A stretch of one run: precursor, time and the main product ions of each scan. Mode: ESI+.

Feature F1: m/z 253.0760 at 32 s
| m/z | rel. int. |
|---|---|
| 69.034 | 2 |
| 84.960 | 2 |
| 133.034 | 6 |
| 161.029 | 100 |
| 179.040 | 4 |
| 207.071 | 14 |
| 216.950 | 13 |
| 216.985 | 2 |
| 234.961 | 17 |
| 234.996 | 4 |

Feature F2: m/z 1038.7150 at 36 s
| m/z | rel. int. |
|---|---|
| 80.948 | 20 |
| 82.945 | 6 |
| 96.922 | 71 |
| 98.919 | 24 |
| 112.896 | 100 |
| 114.893 | 54 |
| 116.891 | 4 |
| 198.862 | 4 |
| 222.867 | 4 |
| 254.824 | 6 |
| 256.821 | 9 |
| 258.817 | 6 |
| 270.797 | 4 |
| 272.794 | 4 |

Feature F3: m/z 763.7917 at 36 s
| m/z | rel. int. |
|---|---|
| 80.948 | 12 |
| 96.922 | 54 |
| 98.919 | 19 |
| 112.896 | 100 |
| 114.893 | 30 |
| 254.824 | 8 |
| 256.820 | 13 |
| 270.797 | 9 |
| 272.795 | 10 |
| 274.791 | 8 |
| 288.768 | 13 |
| 302.829 | 9 |
| 318.803 | 11 |
| 320.800 | 8 |

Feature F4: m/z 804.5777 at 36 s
| m/z | rel. int. |
|---|---|
| 80.948 | 18 |
| 82.945 | 13 |
| 96.922 | 100 |
| 98.919 | 86 |
| 100.917 | 10 |
| 112.896 | 59 |
| 114.893 | 19 |
| 198.863 | 5 |
| 214.836 | 11 |
| 256.820 | 15 |
| 258.817 | 12 |
| 272.795 | 16 |
| 274.792 | 23 |
| 276.789 | 10 |

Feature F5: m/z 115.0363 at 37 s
| m/z | rel. int. |
|---|---|
| 56.050 | 7 |
| 58.065 | 100 |
| 87.092 | 72 |
| 115.037 | 32 |

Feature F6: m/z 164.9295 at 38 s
| m/z | rel. int. |
|---|---|
| 62.982 | 11 |
| 103.039 | 1 |
| 118.086 | 2 |
| 120.102 | 1 |
| 164.930 | 100 |

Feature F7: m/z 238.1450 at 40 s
| m/z | rel. int. |
|---|---|
| 90.947 | 8 |
| 107.951 | 6 |
| 125.961 | 8 |
| 131.951 | 7 |
| 133.966 | 5 |
| 145.966 | 12 |
| 149.961 | 17 |
| 151.977 | 16 |
| 163.976 | 25 |
| 164.984 | 8 |
| 167.993 | 6 |
| 177.992 | 100 |
| 180.903 | 7 |
| 208.003 | 7 |

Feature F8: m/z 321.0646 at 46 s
| m/z | rel. int. |
|---|---|
| 149.012 | 5 |
| 172.952 | 4 |
| 172.992 | 3 |
| 199.008 | 15 |
| 211.008 | 17 |
| 221.010 | 4 |
| 222.013 | 8 |
| 223.012 | 10 |
| 228.022 | 5 |
| 228.980 | 58 |
| 229.018 | 100 |
| 240.025 | 3 |
| 241.022 | 6 |
| 246.985 | 36 |

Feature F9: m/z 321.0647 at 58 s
| m/z | rel. int. |
|---|---|
| 149.012 | 4 |
| 154.982 | 1 |
| 172.952 | 1 |
| 172.992 | 2 |
| 180.998 | 2 |
| 199.008 | 13 |
| 211.008 | 14 |
| 221.011 | 1 |
| 223.075 | 2 |
| 228.023 | 2 |
| 228.976 | 23 |
| 229.018 | 100 |
| 246.979 | 27 |
| 247.029 | 2 |

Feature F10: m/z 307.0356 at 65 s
| m/z | rel. int. |
|---|---|
| 85.029 | 2 |
| 95.086 | 2 |
| 135.023 | 3 |
| 149.012 | 2 |
| 153.035 | 2 |
| 173.039 | 7 |
| 191.050 | 3 |
| 209.060 | 100 |
| 214.001 | 2 |
| 214.963 | 13 |
| 214.990 | 9 |
| 232.973 | 12 |
| 232.998 | 4 |
| 277.173 | 2 |

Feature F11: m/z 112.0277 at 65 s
| m/z | rel. int. |
|---|---|
| 56.965 | 15 |
| 57.034 | 3 |
| 62.002 | 1 |
| 66.005 | 2 |
| 74.975 | 2 |
| 75.010 | 17 |
| 75.044 | 2 |
| 84.015 | 100 |
| 86.975 | 1 |
| 90.015 | 7 |
| 93.020 | 82 |
| 99.020 | 4 |
| 102.026 | 2 |
| 112.028 | 2 |

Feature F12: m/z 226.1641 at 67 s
| m/z | rel. int. |
|---|---|
| 67.054 | 5 |
| 95.086 | 4 |
| 140.034 | 6 |
| 152.986 | 8 |
| 164.985 | 26 |
| 177.059 | 4 |
| 179.003 | 7 |
| 184.948 | 100 |
| 197.013 | 25 |
| 207.056 | 18 |
| 208.059 | 4 |
| 223.075 | 25 |

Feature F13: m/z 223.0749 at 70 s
| m/z | rel. int. |
|---|---|
| 123.023 | 11 |
| 131.001 | 12 |
| 135.023 | 30 |
| 137.039 | 3 |
| 149.012 | 43 |
| 149.039 | 66 |
| 153.034 | 16 |
| 164.984 | 11 |
| 167.023 | 11 |
| 167.049 | 24 |
| 173.038 | 4 |
| 182.950 | 35 |
| 205.065 | 3 |
| 223.075 | 100 |

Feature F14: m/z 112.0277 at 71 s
| m/z | rel. int. |
|---|---|
| 56.965 | 16 |
| 57.034 | 3 |
| 62.002 | 1 |
| 66.004 | 2 |
| 74.975 | 2 |
| 75.010 | 18 |
| 75.044 | 1 |
| 84.015 | 100 |
| 86.975 | 1 |
| 90.015 | 6 |
| 93.020 | 84 |
| 99.020 | 4 |
| 102.025 | 1 |
| 112.028 | 2 |

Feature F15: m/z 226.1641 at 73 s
| m/z | rel. int. |
|---|---|
| 95.994 | 4 |
| 99.044 | 4 |
| 117.048 | 4 |
| 140.034 | 4 |
| 152.986 | 18 |
| 164.985 | 20 |
| 166.058 | 5 |
| 170.997 | 6 |
| 184.948 | 100 |
| 197.013 | 28 |
| 202.960 | 5 |
| 207.055 | 5 |
| 209.012 | 7 |
| 223.076 | 23 |

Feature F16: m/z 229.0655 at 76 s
| m/z | rel. int. |
|---|---|
| 135.023 | 10 |
| 142.982 | 8 |
| 153.034 | 5 |
| 154.982 | 48 |
| 155.029 | 15 |
| 164.984 | 9 |
| 168.997 | 7 |
| 172.992 | 21 |
| 173.039 | 12 |
| 180.997 | 18 |
| 199.008 | 86 |
| 205.988 | 8 |
| 209.060 | 100 |
| 211.008 | 28 |

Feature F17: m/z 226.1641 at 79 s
| m/z | rel. int. |
|---|---|
| 71.013 | 4 |
| 136.926 | 6 |
| 143.920 | 5 |
| 152.987 | 9 |
| 164.985 | 31 |
| 167.811 | 5 |
| 184.948 | 100 |
| 197.013 | 35 |
| 207.055 | 10 |
| 209.013 | 9 |
| 223.075 | 29 |

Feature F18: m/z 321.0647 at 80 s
| m/z | rel. int. |
|---|---|
| 149.012 | 5 |
| 154.982 | 2 |
| 172.952 | 2 |
| 172.992 | 2 |
| 199.008 | 15 |
| 211.009 | 13 |
| 221.008 | 2 |
| 223.077 | 1 |
| 228.023 | 3 |
| 228.968 | 25 |
| 229.018 | 100 |
| 235.075 | 1 |
| 246.978 | 32 |
| 247.075 | 6 |

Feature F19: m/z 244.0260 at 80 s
| m/z | rel. int. |
|---|---|
| 116.963 | 2 |
| 128.964 | 1 |
| 154.982 | 3 |
| 158.981 | 5 |
| 164.985 | 10 |
| 187.008 | 8 |
| 190.999 | 4 |
| 202.970 | 3 |
| 203.000 | 17 |
| 205.018 | 3 |
| 214.940 | 3 |
| 221.011 | 100 |
| 223.075 | 8 |
| 244.027 | 2 |

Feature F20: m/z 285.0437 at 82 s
| m/z | rel. int. |
|---|---|
| 164.984 | 25 |
| 199.008 | 10 |
| 209.060 | 13 |
| 211.008 | 16 |
| 211.055 | 31 |
| 221.011 | 25 |
| 229.019 | 100 |
| 235.076 | 12 |
| 239.021 | 14 |
| 244.950 | 13 |
| 247.076 | 15 |
| 255.034 | 70 |
| 265.086 | 68 |
| 285.044 | 35 |

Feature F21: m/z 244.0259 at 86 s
| m/z | rel. int. |
|---|---|
| 116.964 | 1 |
| 146.974 | 3 |
| 158.981 | 4 |
| 164.985 | 11 |
| 191.000 | 3 |
| 202.970 | 3 |
| 203.000 | 19 |
| 205.016 | 1 |
| 214.940 | 1 |
| 218.996 | 1 |
| 221.011 | 100 |
| 244.025 | 4 |

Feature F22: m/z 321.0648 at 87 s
| m/z | rel. int. |
|---|---|
| 149.013 | 7 |
| 154.982 | 3 |
| 172.993 | 3 |
| 180.998 | 3 |
| 199.008 | 15 |
| 211.009 | 13 |
| 221.011 | 16 |
| 221.087 | 4 |
| 228.022 | 2 |
| 228.968 | 22 |
| 229.018 | 100 |
| 246.978 | 35 |
| 247.031 | 3 |
| 264.991 | 2 |

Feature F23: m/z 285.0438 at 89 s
| m/z | rel. int. |
|---|---|
| 152.056 | 12 |
| 164.985 | 23 |
| 199.008 | 14 |
| 211.008 | 35 |
| 211.055 | 28 |
| 221.011 | 43 |
| 229.018 | 100 |
| 235.075 | 18 |
| 239.021 | 14 |
| 244.952 | 22 |
| 247.075 | 11 |
| 255.033 | 62 |
| 265.086 | 43 |
| 285.045 | 30 |

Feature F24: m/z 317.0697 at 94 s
| m/z | rel. int. |
|---|---|
| 168.998 | 3 |
| 187.008 | 12 |
| 199.008 | 4 |
| 211.008 | 4 |
| 213.024 | 9 |
| 219.054 | 40 |
| 225.023 | 3 |
| 229.018 | 7 |
| 237.064 | 39 |
| 242.039 | 3 |
| 243.013 | 4 |
| 243.034 | 100 |
| 269.049 | 9 |
| 317.071 | 70 |

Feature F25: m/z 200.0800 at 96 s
| m/z | rel. int. |
|---|---|
| 74.097 | 4 |
| 110.030 | 7 |
| 112.028 | 3 |
| 119.036 | 100 |
| 128.041 | 20 |
| 128.070 | 4 |
| 128.951 | 8 |
| 131.001 | 4 |
| 146.962 | 3 |
| 147.049 | 6 |
| 156.054 | 6 |
| 163.062 | 28 |
| 184.067 | 8 |
| 200.080 | 44 |

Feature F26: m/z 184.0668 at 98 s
| m/z | rel. int. |
|---|---|
| 57.034 | 3 |
| 72.937 | 6 |
| 110.030 | 6 |
| 112.028 | 5 |
| 113.964 | 34 |
| 119.036 | 100 |
| 127.022 | 5 |
| 128.041 | 25 |
| 131.974 | 9 |
| 141.958 | 10 |
| 142.050 | 3 |
| 147.049 | 9 |
| 159.969 | 7 |
| 184.068 | 10 |

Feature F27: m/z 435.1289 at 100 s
| m/z | rel. int. |
|---|---|
| 53.946 | 2 |
| 219.054 | 100 |
| 237.064 | 93 |
| 255.031 | 94 |
| 273.040 | 3 |
| 308.976 | 2 |
| 399.154 | 9 |

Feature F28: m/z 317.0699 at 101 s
| m/z | rel. int. |
|---|---|
| 154.982 | 4 |
| 163.028 | 7 |
| 168.997 | 9 |
| 187.008 | 19 |
| 199.008 | 8 |
| 213.023 | 7 |
| 219.054 | 29 |
| 225.002 | 3 |
| 225.024 | 9 |
| 229.018 | 3 |
| 237.064 | 30 |
| 243.034 | 100 |
| 269.050 | 13 |
| 317.071 | 57 |

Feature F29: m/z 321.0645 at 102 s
| m/z | rel. int. |
|---|---|
| 60.948 | 3 |
| 79.093 | 3 |
| 173.038 | 7 |
| 186.159 | 3 |
| 191.050 | 4 |
| 199.009 | 11 |
| 211.008 | 14 |
| 228.970 | 20 |
| 229.018 | 100 |
| 246.979 | 33 |

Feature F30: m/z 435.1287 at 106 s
| m/z | rel. int. |
|---|---|
| 163.027 | 3 |
| 219.054 | 90 |
| 235.026 | 3 |
| 237.064 | 100 |
| 255.030 | 91 |
| 260.080 | 3 |
| 273.041 | 5 |
| 399.153 | 8 |

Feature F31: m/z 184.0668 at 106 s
| m/z | rel. int. |
|---|---|
| 57.034 | 7 |
| 72.937 | 9 |
| 103.023 | 10 |
| 112.028 | 18 |
| 113.964 | 47 |
| 119.036 | 100 |
| 127.022 | 11 |
| 128.041 | 20 |
| 131.974 | 15 |
| 141.959 | 15 |
| 147.049 | 12 |
| 159.969 | 12 |
| 166.050 | 23 |
| 184.068 | 9 |

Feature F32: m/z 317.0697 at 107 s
| m/z | rel. int. |
|---|---|
| 163.027 | 1 |
| 168.997 | 4 |
| 187.008 | 11 |
| 199.008 | 4 |
| 213.023 | 3 |
| 219.054 | 19 |
| 225.023 | 9 |
| 229.019 | 3 |
| 235.027 | 4 |
| 237.064 | 16 |
| 242.039 | 5 |
| 243.034 | 100 |
| 269.050 | 9 |
| 317.071 | 40 |

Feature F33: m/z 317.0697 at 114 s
| m/z | rel. int. |
|---|---|
| 163.028 | 3 |
| 168.997 | 2 |
| 187.008 | 9 |
| 199.008 | 1 |
| 219.054 | 15 |
| 225.023 | 8 |
| 235.027 | 1 |
| 237.064 | 13 |
| 242.037 | 5 |
| 243.034 | 100 |
| 269.050 | 9 |
| 317.071 | 36 |

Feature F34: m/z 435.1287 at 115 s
| m/z | rel. int. |
|---|---|
| 219.054 | 97 |
| 235.026 | 1 |
| 237.064 | 100 |
| 255.030 | 88 |
| 260.080 | 4 |
| 273.041 | 5 |
| 299.173 | 1 |
| 399.153 | 2 |

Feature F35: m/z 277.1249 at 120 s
| m/z | rel. int. |
|---|---|
| 149.012 | 1 |
| 164.985 | 5 |
| 191.000 | 4 |
| 203.000 | 1 |
| 221.010 | 1 |
| 235.027 | 1 |
| 235.169 | 14 |
| 246.019 | 1 |
| 257.244 | 1 |
| 259.107 | 1 |
| 277.125 | 100 |

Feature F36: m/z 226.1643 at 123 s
| m/z | rel. int. |
|---|---|
| 95.086 | 5 |
| 143.919 | 54 |
| 152.987 | 15 |
| 161.930 | 24 |
| 162.989 | 12 |
| 164.984 | 26 |
| 166.058 | 6 |
| 166.986 | 7 |
| 184.949 | 100 |
| 197.014 | 27 |
| 198.076 | 6 |
| 207.056 | 5 |
| 208.059 | 6 |
| 209.013 | 8 |

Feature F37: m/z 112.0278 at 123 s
| m/z | rel. int. |
|---|---|
| 56.965 | 20 |
| 57.034 | 3 |
| 70.942 | 4 |
| 74.975 | 1 |
| 75.010 | 17 |
| 75.044 | 2 |
| 84.015 | 100 |
| 90.015 | 6 |
| 93.020 | 95 |
| 99.020 | 3 |
| 102.026 | 1 |
| 112.028 | 1 |

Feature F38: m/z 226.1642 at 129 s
| m/z | rel. int. |
|---|---|
| 143.919 | 61 |
| 152.987 | 8 |
| 161.930 | 32 |
| 162.989 | 8 |
| 164.984 | 27 |
| 166.058 | 15 |
| 166.985 | 6 |
| 180.064 | 12 |
| 184.949 | 100 |
| 197.013 | 21 |
| 198.076 | 5 |
| 207.055 | 6 |
| 208.060 | 7 |
| 208.096 | 5 |

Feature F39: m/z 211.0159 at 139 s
| m/z | rel. int. |
|---|---|
| 88.968 | 4 |
| 111.984 | 6 |
| 113.964 | 7 |
| 123.023 | 3 |
| 131.974 | 2 |
| 135.023 | 11 |
| 136.026 | 6 |
| 146.974 | 89 |
| 153.033 | 3 |
| 154.037 | 2 |
| 164.984 | 22 |
| 169.990 | 100 |
| 174.042 | 5 |
| 188.000 | 8 |

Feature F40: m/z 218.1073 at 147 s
| m/z | rel. int. |
|---|---|
| 81.000 | 14 |
| 93.070 | 3 |
| 131.001 | 36 |
| 138.128 | 9 |
| 139.033 | 5 |
| 148.038 | 4 |
| 149.012 | 100 |
| 167.023 | 24 |
| 172.029 | 5 |
| 176.052 | 6 |
| 177.007 | 67 |
| 190.050 | 5 |
| 195.017 | 12 |
| 218.104 | 24 |

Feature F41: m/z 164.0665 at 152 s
| m/z | rel. int. |
|---|---|
| 82.014 | 17 |
| 100.024 | 100 |
| 105.033 | 16 |
| 115.087 | 12 |
| 118.035 | 34 |
| 121.958 | 18 |
| 123.040 | 9 |
| 123.955 | 16 |
| 139.968 | 3 |
| 139.982 | 6 |
| 141.051 | 4 |
| 145.007 | 7 |
| 149.012 | 6 |
| 164.070 | 3 |

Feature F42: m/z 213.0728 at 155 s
| m/z | rel. int. |
|---|---|
| 56.965 | 6 |
| 112.991 | 16 |
| 129.934 | 3 |
| 130.932 | 4 |
| 131.002 | 53 |
| 131.930 | 14 |
| 147.945 | 5 |
| 148.943 | 4 |
| 148.969 | 5 |
| 149.012 | 99 |
| 149.940 | 25 |
| 167.023 | 21 |
| 172.028 | 6 |
| 213.073 | 100 |

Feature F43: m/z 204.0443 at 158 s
| m/z | rel. int. |
|---|---|
| 81.000 | 2 |
| 101.060 | 3 |
| 111.044 | 5 |
| 121.958 | 10 |
| 129.055 | 5 |
| 133.007 | 5 |
| 139.982 | 4 |
| 145.008 | 34 |
| 145.065 | 3 |
| 151.018 | 9 |
| 162.031 | 4 |
| 163.018 | 100 |
| 181.029 | 47 |
| 204.045 | 2 |

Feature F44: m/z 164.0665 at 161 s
| m/z | rel. int. |
|---|---|
| 82.014 | 17 |
| 100.024 | 100 |
| 105.033 | 14 |
| 115.087 | 21 |
| 118.035 | 31 |
| 121.958 | 17 |
| 123.040 | 10 |
| 123.955 | 11 |
| 131.002 | 5 |
| 132.049 | 4 |
| 139.982 | 4 |
| 141.051 | 4 |
| 145.007 | 5 |
| 149.012 | 11 |

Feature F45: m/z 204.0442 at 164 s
| m/z | rel. int. |
|---|---|
| 81.000 | 1 |
| 97.007 | 2 |
| 121.958 | 10 |
| 124.112 | 1 |
| 125.002 | 2 |
| 133.008 | 4 |
| 139.982 | 4 |
| 145.008 | 33 |
| 145.065 | 2 |
| 151.018 | 7 |
| 162.031 | 4 |
| 163.018 | 100 |
| 181.029 | 44 |
| 186.034 | 2 |

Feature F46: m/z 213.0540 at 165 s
| m/z | rel. int. |
|---|---|
| 56.965 | 4 |
| 90.903 | 6 |
| 112.991 | 5 |
| 131.002 | 19 |
| 131.930 | 63 |
| 148.969 | 2 |
| 149.012 | 38 |
| 149.940 | 100 |
| 150.015 | 2 |
| 167.023 | 8 |
| 167.951 | 5 |
| 172.029 | 3 |
| 172.956 | 11 |
| 182.081 | 2 |

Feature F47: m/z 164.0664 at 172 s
| m/z | rel. int. |
|---|---|
| 82.014 | 19 |
| 100.024 | 100 |
| 105.034 | 11 |
| 115.087 | 20 |
| 118.035 | 31 |
| 121.958 | 16 |
| 123.040 | 11 |
| 123.955 | 11 |
| 131.001 | 5 |
| 139.982 | 4 |
| 141.051 | 5 |
| 145.007 | 4 |
| 149.012 | 10 |
| 164.070 | 10 |

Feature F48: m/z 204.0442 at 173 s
| m/z | rel. int. |
|---|---|
| 81.000 | 2 |
| 97.007 | 2 |
| 121.958 | 12 |
| 125.002 | 2 |
| 133.007 | 5 |
| 139.968 | 2 |
| 139.982 | 5 |
| 145.008 | 34 |
| 151.018 | 8 |
| 162.031 | 3 |
| 163.018 | 100 |
| 181.029 | 46 |
| 186.034 | 2 |

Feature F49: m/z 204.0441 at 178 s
| m/z | rel. int. |
|---|---|
| 97.007 | 2 |
| 121.958 | 12 |
| 125.002 | 1 |
| 133.007 | 4 |
| 137.039 | 1 |
| 139.968 | 2 |
| 139.982 | 4 |
| 145.007 | 27 |
| 151.018 | 8 |
| 162.031 | 4 |
| 163.018 | 100 |
| 181.029 | 46 |
| 186.034 | 2 |
| 204.045 | 2 |

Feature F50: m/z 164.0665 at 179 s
| m/z | rel. int. |
|---|---|
| 82.014 | 19 |
| 100.024 | 100 |
| 105.033 | 11 |
| 115.087 | 16 |
| 118.035 | 33 |
| 121.958 | 14 |
| 123.040 | 11 |
| 123.955 | 9 |
| 131.001 | 4 |
| 139.982 | 4 |
| 141.051 | 3 |
| 145.008 | 3 |
| 149.012 | 7 |
| 164.069 | 4 |

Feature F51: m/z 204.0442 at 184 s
| m/z | rel. int. |
|---|---|
| 97.008 | 2 |
| 121.958 | 12 |
| 125.002 | 2 |
| 133.008 | 4 |
| 135.023 | 2 |
| 139.968 | 2 |
| 139.982 | 6 |
| 145.008 | 33 |
| 151.018 | 7 |
| 162.031 | 3 |
| 163.018 | 100 |
| 181.029 | 42 |
| 186.033 | 2 |
| 204.044 | 2 |

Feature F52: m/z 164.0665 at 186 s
| m/z | rel. int. |
|---|---|
| 82.014 | 19 |
| 100.024 | 100 |
| 105.033 | 10 |
| 115.087 | 16 |
| 118.035 | 30 |
| 121.958 | 13 |
| 123.040 | 10 |
| 123.955 | 9 |
| 131.002 | 3 |
| 139.982 | 4 |
| 141.051 | 4 |
| 145.008 | 3 |
| 149.012 | 8 |
| 164.070 | 3 |

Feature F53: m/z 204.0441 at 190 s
| m/z | rel. int. |
|---|---|
| 81.000 | 2 |
| 97.008 | 2 |
| 121.958 | 14 |
| 125.002 | 2 |
| 133.008 | 5 |
| 139.968 | 2 |
| 139.982 | 5 |
| 145.008 | 35 |
| 151.018 | 8 |
| 162.030 | 4 |
| 163.018 | 100 |
| 181.029 | 44 |
| 186.034 | 3 |
| 204.044 | 2 |

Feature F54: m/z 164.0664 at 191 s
| m/z | rel. int. |
|---|---|
| 82.014 | 19 |
| 100.024 | 100 |
| 105.034 | 11 |
| 115.087 | 22 |
| 118.035 | 33 |
| 121.958 | 14 |
| 123.040 | 10 |
| 123.955 | 8 |
| 131.001 | 4 |
| 136.075 | 3 |
| 139.982 | 3 |
| 141.051 | 5 |
| 149.012 | 13 |
| 164.070 | 7 |

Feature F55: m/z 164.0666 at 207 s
| m/z | rel. int. |
|---|---|
| 82.014 | 19 |
| 100.024 | 100 |
| 105.033 | 10 |
| 115.087 | 23 |
| 118.035 | 34 |
| 121.958 | 12 |
| 123.040 | 13 |
| 123.955 | 9 |
| 131.001 | 5 |
| 132.050 | 2 |
| 139.982 | 4 |
| 141.051 | 5 |
| 145.007 | 3 |
| 149.012 | 12 |

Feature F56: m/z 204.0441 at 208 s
| m/z | rel. int. |
|---|---|
| 97.007 | 2 |
| 121.958 | 16 |
| 125.002 | 2 |
| 133.007 | 5 |
| 139.968 | 2 |
| 139.982 | 5 |
| 145.008 | 34 |
| 151.018 | 9 |
| 158.118 | 1 |
| 162.031 | 3 |
| 163.018 | 100 |
| 181.029 | 45 |
| 186.034 | 2 |
| 204.044 | 2 |

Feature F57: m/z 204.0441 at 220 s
| m/z | rel. int. |
|---|---|
| 83.085 | 2 |
| 97.007 | 2 |
| 121.958 | 18 |
| 125.002 | 2 |
| 133.008 | 4 |
| 139.968 | 3 |
| 139.982 | 6 |
| 145.008 | 33 |
| 151.018 | 7 |
| 162.031 | 4 |
| 163.018 | 100 |
| 181.029 | 44 |
| 186.034 | 3 |
| 204.045 | 2 |

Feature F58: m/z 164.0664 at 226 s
| m/z | rel. int. |
|---|---|
| 69.034 | 2 |
| 82.014 | 19 |
| 100.024 | 100 |
| 105.033 | 7 |
| 115.087 | 21 |
| 118.035 | 32 |
| 121.958 | 9 |
| 123.040 | 12 |
| 123.955 | 6 |
| 131.001 | 4 |
| 132.049 | 3 |
| 139.981 | 2 |
| 141.051 | 4 |
| 149.012 | 11 |

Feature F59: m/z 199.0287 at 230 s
| m/z | rel. int. |
|---|---|
| 74.096 | 11 |
| 78.997 | 2 |
| 97.008 | 9 |
| 100.076 | 4 |
| 106.992 | 50 |
| 115.964 | 9 |
| 125.002 | 100 |
| 126.955 | 2 |
| 128.951 | 2 |
| 130.008 | 4 |
| 148.019 | 6 |
| 158.003 | 80 |
| 176.013 | 31 |
| 180.110 | 2 |

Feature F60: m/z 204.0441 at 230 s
| m/z | rel. int. |
|---|---|
| 97.007 | 3 |
| 121.958 | 22 |
| 125.002 | 3 |
| 133.008 | 5 |
| 135.023 | 2 |
| 139.968 | 3 |
| 139.982 | 7 |
| 145.007 | 34 |
| 151.018 | 9 |
| 162.031 | 4 |
| 163.018 | 100 |
| 181.028 | 46 |
| 186.034 | 3 |
| 204.045 | 2 |

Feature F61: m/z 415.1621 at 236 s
| m/z | rel. int. |
|---|---|
| 72.081 | 5 |
| 86.097 | 1 |
| 107.049 | 5 |
| 136.076 | 4 |
| 168.102 | 3 |
| 227.059 | 14 |
| 245.069 | 100 |
| 263.080 | 67 |
| 268.086 | 8 |
| 286.096 | 4 |
| 343.295 | 4 |
| 397.343 | 10 |
| 398.347 | 3 |
| 415.164 | 5 |

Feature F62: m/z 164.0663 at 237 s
| m/z | rel. int. |
|---|---|
| 82.014 | 20 |
| 89.059 | 2 |
| 100.024 | 100 |
| 105.033 | 7 |
| 115.087 | 20 |
| 118.035 | 32 |
| 121.958 | 10 |
| 123.040 | 12 |
| 123.955 | 6 |
| 131.001 | 4 |
| 132.049 | 3 |
| 139.969 | 2 |
| 141.051 | 5 |
| 149.012 | 11 |

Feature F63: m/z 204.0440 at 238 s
| m/z | rel. int. |
|---|---|
| 97.007 | 2 |
| 121.958 | 23 |
| 125.002 | 2 |
| 133.008 | 4 |
| 139.968 | 3 |
| 139.982 | 6 |
| 145.007 | 31 |
| 151.018 | 10 |
| 162.031 | 4 |
| 163.018 | 100 |
| 181.029 | 43 |
| 186.033 | 3 |
| 192.116 | 2 |
| 204.045 | 3 |

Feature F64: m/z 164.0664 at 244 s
| m/z | rel. int. |
|---|---|
| 56.965 | 2 |
| 82.014 | 21 |
| 100.024 | 100 |
| 105.034 | 9 |
| 115.087 | 20 |
| 118.035 | 31 |
| 121.958 | 10 |
| 123.040 | 13 |
| 123.955 | 6 |
| 131.002 | 4 |
| 132.049 | 3 |
| 139.968 | 2 |
| 141.051 | 5 |
| 149.012 | 11 |

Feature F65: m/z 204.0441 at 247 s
| m/z | rel. int. |
|---|---|
| 97.007 | 2 |
| 121.958 | 24 |
| 125.002 | 2 |
| 133.008 | 4 |
| 139.970 | 3 |
| 139.982 | 6 |
| 144.081 | 3 |
| 145.007 | 31 |
| 151.018 | 9 |
| 162.031 | 4 |
| 163.018 | 100 |
| 181.029 | 45 |
| 186.034 | 3 |
| 204.045 | 3 |

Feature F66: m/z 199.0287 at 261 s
| m/z | rel. int. |
|---|---|
| 74.096 | 11 |
| 78.997 | 3 |
| 97.008 | 8 |
| 100.076 | 4 |
| 106.992 | 49 |
| 115.964 | 14 |
| 125.002 | 100 |
| 126.955 | 3 |
| 128.951 | 5 |
| 130.008 | 6 |
| 133.975 | 4 |
| 148.018 | 6 |
| 158.003 | 93 |
| 176.013 | 34 |

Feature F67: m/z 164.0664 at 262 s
| m/z | rel. int. |
|---|---|
| 56.965 | 1 |
| 82.014 | 20 |
| 100.024 | 100 |
| 101.025 | 1 |
| 105.033 | 7 |
| 115.087 | 17 |
| 118.035 | 34 |
| 121.958 | 9 |
| 123.040 | 13 |
| 123.955 | 7 |
| 131.001 | 4 |
| 132.049 | 2 |
| 141.051 | 5 |
| 149.012 | 8 |

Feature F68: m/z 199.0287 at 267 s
| m/z | rel. int. |
|---|---|
| 74.096 | 11 |
| 78.997 | 2 |
| 97.007 | 10 |
| 100.075 | 3 |
| 106.992 | 47 |
| 115.964 | 12 |
| 125.002 | 100 |
| 128.951 | 4 |
| 130.008 | 4 |
| 133.975 | 3 |
| 148.018 | 5 |
| 158.003 | 78 |
| 158.961 | 2 |
| 176.013 | 32 |

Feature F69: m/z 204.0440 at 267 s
| m/z | rel. int. |
|---|---|
| 121.958 | 28 |
| 125.002 | 2 |
| 133.007 | 4 |
| 135.032 | 2 |
| 139.969 | 5 |
| 139.982 | 5 |
| 145.007 | 34 |
| 151.018 | 9 |
| 162.031 | 5 |
| 163.018 | 100 |
| 181.029 | 46 |
| 186.034 | 4 |
| 192.117 | 3 |
| 204.045 | 3 |

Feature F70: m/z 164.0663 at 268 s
| m/z | rel. int. |
|---|---|
| 56.965 | 1 |
| 82.014 | 19 |
| 100.024 | 100 |
| 101.025 | 1 |
| 105.034 | 6 |
| 115.087 | 17 |
| 118.035 | 31 |
| 121.958 | 7 |
| 123.040 | 13 |
| 123.955 | 5 |
| 131.002 | 3 |
| 132.049 | 3 |
| 141.051 | 5 |
| 149.012 | 8 |

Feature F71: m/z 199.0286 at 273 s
| m/z | rel. int. |
|---|---|
| 74.096 | 9 |
| 78.997 | 3 |
| 97.008 | 11 |
| 100.075 | 4 |
| 106.992 | 53 |
| 115.964 | 16 |
| 125.003 | 100 |
| 126.955 | 3 |
| 128.951 | 5 |
| 130.008 | 5 |
| 133.975 | 5 |
| 148.018 | 8 |
| 158.003 | 91 |
| 176.013 | 33 |

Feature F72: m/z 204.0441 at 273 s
| m/z | rel. int. |
|---|---|
| 97.007 | 2 |
| 121.958 | 29 |
| 125.002 | 2 |
| 133.007 | 4 |
| 139.969 | 4 |
| 139.982 | 5 |
| 145.008 | 34 |
| 151.018 | 7 |
| 162.030 | 6 |
| 163.018 | 100 |
| 181.029 | 48 |
| 186.034 | 3 |
| 192.117 | 4 |
| 204.044 | 2 |

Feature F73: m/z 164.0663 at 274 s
| m/z | rel. int. |
|---|---|
| 56.965 | 2 |
| 82.014 | 19 |
| 100.024 | 100 |
| 105.033 | 6 |
| 115.087 | 21 |
| 116.090 | 1 |
| 118.035 | 33 |
| 121.958 | 8 |
| 123.040 | 13 |
| 123.955 | 5 |
| 131.002 | 4 |
| 132.049 | 3 |
| 141.051 | 5 |
| 149.012 | 11 |

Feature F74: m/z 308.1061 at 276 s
| m/z | rel. int. |
|---|---|
| 81.070 | 2 |
| 95.085 | 2 |
| 107.086 | 1 |
| 211.054 | 4 |
| 229.065 | 18 |
| 237.069 | 2 |
| 243.080 | 2 |
| 249.070 | 17 |
| 255.081 | 13 |
| 266.094 | 6 |
| 267.080 | 100 |
| 284.104 | 2 |
| 285.091 | 30 |
| 290.096 | 4 |

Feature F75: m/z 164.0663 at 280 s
| m/z | rel. int. |
|---|---|
| 82.014 | 21 |
| 100.024 | 100 |
| 101.025 | 2 |
| 105.033 | 7 |
| 115.087 | 16 |
| 118.035 | 31 |
| 121.958 | 9 |
| 123.040 | 13 |
| 123.955 | 4 |
| 131.001 | 3 |
| 132.049 | 3 |
| 140.030 | 2 |
| 141.051 | 5 |
| 149.012 | 8 |

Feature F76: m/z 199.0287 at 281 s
| m/z | rel. int. |
|---|---|
| 74.096 | 10 |
| 78.997 | 3 |
| 97.008 | 9 |
| 100.076 | 3 |
| 106.992 | 49 |
| 115.964 | 18 |
| 125.002 | 100 |
| 128.951 | 6 |
| 130.008 | 5 |
| 133.975 | 4 |
| 146.961 | 3 |
| 148.018 | 7 |
| 158.003 | 83 |
| 176.013 | 31 |

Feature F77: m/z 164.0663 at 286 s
| m/z | rel. int. |
|---|---|
| 82.014 | 19 |
| 100.024 | 100 |
| 101.025 | 2 |
| 105.033 | 7 |
| 115.087 | 16 |
| 118.035 | 33 |
| 121.958 | 7 |
| 123.040 | 14 |
| 123.955 | 6 |
| 131.001 | 3 |
| 132.049 | 2 |
| 139.968 | 1 |
| 141.051 | 5 |
| 149.012 | 9 |

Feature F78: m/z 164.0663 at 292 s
| m/z | rel. int. |
|---|---|
| 56.965 | 1 |
| 82.014 | 21 |
| 100.024 | 100 |
| 105.034 | 6 |
| 115.087 | 17 |
| 118.035 | 33 |
| 121.958 | 6 |
| 123.040 | 14 |
| 123.955 | 5 |
| 131.002 | 3 |
| 132.049 | 3 |
| 140.030 | 1 |
| 141.051 | 5 |
| 149.012 | 8 |

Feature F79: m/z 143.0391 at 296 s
| m/z | rel. int. |
|---|---|
| 56.965 | 9 |
| 60.958 | 2 |
| 61.007 | 2 |
| 70.013 | 15 |
| 78.997 | 2 |
| 79.018 | 100 |
| 88.023 | 65 |
| 91.028 | 2 |
| 97.007 | 6 |
| 97.028 | 4 |
| 102.013 | 4 |
| 102.034 | 2 |
| 120.024 | 59 |
| 143.040 | 3 |

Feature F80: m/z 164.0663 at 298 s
| m/z | rel. int. |
|---|---|
| 56.965 | 2 |
| 82.014 | 22 |
| 100.024 | 100 |
| 105.033 | 5 |
| 115.087 | 28 |
| 116.090 | 1 |
| 118.035 | 35 |
| 121.958 | 7 |
| 123.040 | 14 |
| 123.955 | 5 |
| 131.001 | 5 |
| 132.049 | 4 |
| 141.051 | 5 |
| 149.012 | 14 |

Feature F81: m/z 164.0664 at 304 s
| m/z | rel. int. |
|---|---|
| 82.014 | 20 |
| 100.024 | 100 |
| 101.026 | 1 |
| 105.034 | 7 |
| 115.087 | 14 |
| 118.035 | 34 |
| 121.958 | 7 |
| 123.040 | 16 |
| 123.955 | 4 |
| 131.001 | 4 |
| 132.050 | 2 |
| 139.968 | 1 |
| 141.051 | 6 |
| 149.012 | 6 |

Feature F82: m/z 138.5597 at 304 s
| m/z | rel. int. |
|---|---|
| 55.935 | 3 |
| 56.965 | 100 |
| 75.010 | 2 |
| 84.015 | 6 |
| 97.991 | 11 |
| 104.036 | 5 |
| 107.031 | 1 |
| 112.991 | 2 |
| 113.041 | 6 |
| 113.964 | 3 |
| 116.002 | 3 |
| 121.039 | 4 |
| 128.951 | 6 |
| 131.002 | 2 |

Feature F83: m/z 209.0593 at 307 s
| m/z | rel. int. |
|---|---|
| 84.960 | 100 |
| 102.970 | 15 |
| 117.959 | 4 |
| 123.023 | 13 |
| 125.954 | 5 |
| 125.986 | 32 |
| 133.008 | 6 |
| 135.023 | 51 |
| 143.997 | 26 |
| 153.034 | 20 |
| 161.039 | 8 |
| 173.039 | 27 |
| 191.049 | 6 |
| 209.060 | 69 |

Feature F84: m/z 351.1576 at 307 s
| m/z | rel. int. |
|---|---|
| 101.060 | 16 |
| 269.106 | 12 |
| 287.082 | 2 |
| 287.116 | 84 |
| 305.127 | 100 |
| 310.133 | 7 |
| 328.143 | 7 |
| 333.203 | 3 |

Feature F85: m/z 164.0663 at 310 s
| m/z | rel. int. |
|---|---|
| 82.014 | 19 |
| 100.024 | 100 |
| 105.033 | 7 |
| 106.037 | 2 |
| 115.087 | 20 |
| 118.035 | 31 |
| 121.958 | 6 |
| 123.040 | 15 |
| 123.955 | 4 |
| 131.001 | 4 |
| 132.049 | 3 |
| 140.030 | 1 |
| 141.051 | 6 |
| 149.012 | 11 |

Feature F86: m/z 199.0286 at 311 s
| m/z | rel. int. |
|---|---|
| 74.096 | 12 |
| 97.007 | 8 |
| 100.076 | 4 |
| 106.992 | 51 |
| 115.964 | 33 |
| 125.002 | 100 |
| 128.951 | 9 |
| 130.008 | 6 |
| 133.976 | 7 |
| 148.018 | 7 |
| 158.003 | 87 |
| 158.154 | 3 |
| 158.961 | 3 |
| 176.013 | 30 |

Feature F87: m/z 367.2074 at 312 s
| m/z | rel. int. |
|---|---|
| 50.961 | 5 |
| 91.955 | 6 |
| 115.086 | 7 |
| 305.209 | 13 |
| 313.989 | 8 |
| 327.078 | 10 |
| 367.205 | 100 |

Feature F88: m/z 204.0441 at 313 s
| m/z | rel. int. |
|---|---|
| 97.008 | 1 |
| 121.958 | 59 |
| 133.007 | 4 |
| 135.032 | 3 |
| 139.969 | 8 |
| 139.981 | 5 |
| 145.008 | 34 |
| 151.018 | 9 |
| 162.031 | 8 |
| 163.018 | 100 |
| 181.029 | 48 |
| 186.034 | 3 |
| 192.116 | 6 |
| 204.045 | 3 |

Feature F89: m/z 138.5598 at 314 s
| m/z | rel. int. |
|---|---|
| 55.935 | 3 |
| 56.965 | 100 |
| 75.010 | 2 |
| 84.015 | 6 |
| 93.020 | 2 |
| 97.991 | 12 |
| 104.036 | 3 |
| 112.991 | 3 |
| 113.041 | 6 |
| 113.964 | 4 |
| 116.002 | 3 |
| 121.040 | 6 |
| 128.951 | 8 |
| 131.001 | 2 |

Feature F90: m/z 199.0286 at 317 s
| m/z | rel. int. |
|---|---|
| 74.096 | 13 |
| 97.008 | 11 |
| 100.076 | 4 |
| 106.992 | 54 |
| 115.964 | 38 |
| 125.003 | 100 |
| 128.951 | 7 |
| 130.008 | 6 |
| 133.975 | 10 |
| 146.962 | 4 |
| 148.018 | 7 |
| 158.003 | 86 |
| 158.154 | 4 |
| 176.013 | 33 |

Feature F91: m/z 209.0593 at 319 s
| m/z | rel. int. |
|---|---|
| 84.960 | 100 |
| 102.970 | 13 |
| 117.959 | 5 |
| 120.981 | 4 |
| 123.023 | 9 |
| 125.953 | 5 |
| 125.986 | 31 |
| 133.008 | 4 |
| 135.023 | 39 |
| 143.997 | 29 |
| 153.034 | 15 |
| 161.038 | 4 |
| 173.039 | 24 |
| 209.060 | 54 |

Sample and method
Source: Loxodonta africana
Instrument: Q Exactive
Method: LC-MS/MS, Q Exactive, DDA
Extract: 50% methanol
Material: feces
Study: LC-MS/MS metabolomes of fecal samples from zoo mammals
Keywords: Feces
Accession: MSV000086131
